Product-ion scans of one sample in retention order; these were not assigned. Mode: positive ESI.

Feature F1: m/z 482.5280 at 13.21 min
482.5289 100
254.2854 55
480.5526 35
282.3079 24
480.5081 21
464.5152 17
258.2795 17
230.2516 15
268.1866 15
255.2853 15
339.2953 15
465.5156 13
336.2922 13
480.2162 13
275.0993 12
165.1282 12
366.1819 12
340.2867 11

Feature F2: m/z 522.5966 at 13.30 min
522.5975 100
184.0708 39
458.8549 16
176.1556 15
296.0721 14
417.8918 14
313.1781 13
165.1135 13
276.9729 12
386.7345 12
265.2626 12
233.1431 11
229.9975 11
200.0617 11
253.1121 11
418.8513 11
260.0181 10
293.2808 10

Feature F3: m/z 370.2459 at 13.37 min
124.0859 100
268.2625 59
125.0903 14
238.1193 11
230.1324 11
149.1097 11
157.9762 11
206.1365 11
165.1080 10
165.9902 10
173.0662 10
252.8808 10
256.9367 10
115.8446 10
207.8766 10
213.1138 10
269.2689 10
231.1255 10

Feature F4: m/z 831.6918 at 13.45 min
184.0721 100
185.0771 24
793.5188 15
831.6995 11
624.7919 11
694.1249 11
204.0892 10
809.7726 10
577.1287 9
624.5881 9
693.8370 9
174.0822 9
319.0085 9
86.0941 8
265.2748 8
687.7031 8
191.0607 8
684.6417 8

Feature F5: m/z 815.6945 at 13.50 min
184.0714 100
628.2394 18
263.1098 18
458.2063 16
600.2874 16
780.6526 15
249.0135 15
633.5765 14
615.4506 14
275.0169 14
596.1257 13
696.7454 13
509.1228 12
159.0747 12
596.7520 11
681.9444 11
185.0811 11
478.0146 11

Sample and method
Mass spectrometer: maXis
Run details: run type: blank
Project: CF Sputum vs. Food
Tags: sputum
Repository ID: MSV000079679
